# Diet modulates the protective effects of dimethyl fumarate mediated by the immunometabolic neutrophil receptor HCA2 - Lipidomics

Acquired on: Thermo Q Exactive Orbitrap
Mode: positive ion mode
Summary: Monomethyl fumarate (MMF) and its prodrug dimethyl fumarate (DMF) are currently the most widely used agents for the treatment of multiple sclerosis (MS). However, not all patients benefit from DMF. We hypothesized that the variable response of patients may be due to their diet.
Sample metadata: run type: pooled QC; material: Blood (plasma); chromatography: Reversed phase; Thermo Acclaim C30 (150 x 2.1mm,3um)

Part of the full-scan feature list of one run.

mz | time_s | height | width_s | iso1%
547.4705 | 1185 | 3.9e6 | 19 | 38
1677.3976 | 1185 | 1.9e6 | 16 | 52
1828.4554 | 1185 | 1.8e6 | 15 | 133
1651.3795 | 1185 | 1.7e6 | 16 | 61
865.6655 | 1185 | 1.5e6 | 10 | -
1802.4383 | 1185 | 1.3e6 | 15 | 147
1012.8059 | 1185 | 8.9e5 | 15 | 68
885.6701 | 1185 | 7.6e5 | 11 | -
1368.4185 | 1185 | 6.1e5 | 11 | -
863.6892 | 1185 | 5.8e5 | 11 | -
1364.4219 | 1185 | 5.4e5 | 11 | -
1905.4865 | 1185 | 3.8e5 | 13 | -
545.4545 | 1185 | 3.7e5 | 27 | -
1017.7280 | 1185 | 3.1e5 | 16 | -
498.9003 | 1185 | 2.3e5 | 134 | -
730.8933 | 1185 | 1.8e5 | 49 | -
573.4860 | 1187 | 4.4e6 | 21 | 43
891.6821 | 1187 | 2.4e6 | 23 | 60
1778.4373 | 1187 | 2.2e6 | 26 | -
1702.4055 | 1187 | 2.0e6 | 20 | 109
827.7109 | 1187 | 1.2e6 | 13 | 59
886.7609 | 1187 | 6.3e5 | 13 | -
885.7622 | 1187 | 5.2e5 | 21 | -
1011.8094 | 1187 | 4.1e5 | 13 | -
1728.4216 | 1190 | 3.4e6 | 21 | 104
1775.5000 | 1192 | 4.4e6 | 13 | 119
937.7931 | 1192 | 2.5e6 | 13 | -
897.6977 | 1192 | 2.0e6 | 16 | -
1105.6843 | 1192 | 1.6e6 | 11 | 46
571.4703 | 1192 | 8.5e5 | 11 | -
897.8899 | 1192 | 6.8e5 | 11 | -
958.7831 | 1192 | 6.3e5 | 24 | -
959.6832 | 1192 | 6.1e5 | 11 | 42
1723.4712 | 1192 | 5.7e5 | 21 | 135
888.7641 | 1192 | 4.3e5 | 10 | -
617.5121 | 1192 | 2.7e5 | 21 | -
782.5685 | 1192 | 1.8e5 | 29 | -
1022.8144 | 1195 | 4.1e6 | 13 | 63
938.7879 | 1195 | 4.0e6 | 13 | 56
780.7056 | 1195 | 3.4e6 | 16 | 56
754.6894 | 1195 | 2.3e6 | 13 | 49
882.7527 | 1195 | 2.2e6 | 16 | 50
785.6605 | 1195 | 1.3e6 | 18 | 59
1749.4836 | 1195 | 1.1e6 | 16 | 136
759.6453 | 1195 | 9.3e5 | 21 | 48
1173.6729 | 1195 | 8.1e5 | 11 | 92
1028.7738 | 1195 | 7.9e5 | 16 | -
913.7230 | 1195 | 7.4e5 | 23 | 84
914.7781 | 1195 | 6.9e5 | 18 | 54
1664.3951 | 1195 | 6.7e5 | 13 | 77
1241.6618 | 1195 | 5.8e5 | 11 | -
887.7083 | 1195 | 5.6e5 | 32 | -
738.6011 | 1195 | 4.9e5 | 16 | 46
509.4547 | 1195 | 3.8e5 | 18 | -
369.3501 | 1195 | 3.7e5 | 23 | -
682.6110 | 1195 | 3.5e5 | 11 | -
918.8059 | 1195 | 3.4e5 | 42 | -
687.5666 | 1195 | 3.0e5 | 13 | -
1691.4145 | 1195 | 2.9e5 | 21 | -
563.5020 | 1195 | 2.7e5 | 13 | -
580.9031 | 1195 | 2.4e5 | 151 | -
549.5411 | 1195 | 1.3e5 | 28 | -
597.4861 | 1198 | 4.1e6 | 13 | 48
806.7212 | 1198 | 2.9e6 | 18 | 46
1825.5142 | 1198 | 2.5e6 | 11 | 111
1799.5045 | 1198 | 2.0e6 | 11 | 120
987.8104 | 1198 | 1.5e6 | 13 | -
961.7998 | 1198 | 1.2e6 | 31 | -
1876.5381 | 1198 | 1.1e6 | 8 | -
649.5179 | 1198 | 1.1e6 | 16 | 34
1027.7714 | 1198 | 7.6e5 | 16 | -
1442.4374 | 1198 | 6.6e5 | 8 | -
913.7797 | 1198 | 5.5e5 | 23 | -
871.6684 | 1198 | 5.2e5 | 23 | -
1823.5007 | 1198 | 5.1e5 | 11 | -
535.4707 | 1198 | 4.8e5 | 16 | -
256.2987 | 1198 | 4.2e5 | 63 | -
984.7976 | 1198 | 3.7e5 | 16 | -
1224.6914 | 1198 | 2.4e5 | 10 | -
760.5814 | 1198 | 2.1e5 | 20 | -
784.8648 | 1198 | 2.1e5 | 97 | -
967.7125 | 1200 | 5.1e6 | 13 | 60
941.6977 | 1200 | 3.6e6 | 10 | -
853.7267 | 1200 | 3.1e6 | 23 | 55
1779.4423 | 1200 | 3.1e6 | 23 | -
1854.4708 | 1200 | 2.8e6 | 10 | 134
832.7369 | 1200 | 2.8e6 | 20 | 63
988.8059 | 1200 | 2.6e6 | 13 | 54
647.5016 | 1200 | 2.2e6 | 10 | 48
1880.4882 | 1200 | 2.1e6 | 10 | 134
1019.7277 | 1200 | 1.3e6 | 10 | 58
1850.5242 | 1200 | 1.1e6 | 13 | 92
874.7654 | 1200 | 1.0e6 | 23 | -
837.6929 | 1200 | 9.9e5 | 15 | 68
1773.4860 | 1200 | 6.1e5 | 18 | 155
1155.6999 | 1200 | 4.9e5 | 16 | 101
1716.4251 | 1200 | 4.4e5 | 13 | 114
1079.6711 | 1200 | 3.8e5 | 23 | 68
811.6763 | 1203 | 1.1e6 | 18 | 57
1793.4612 | 1203 | 5.9e5 | 13 | -
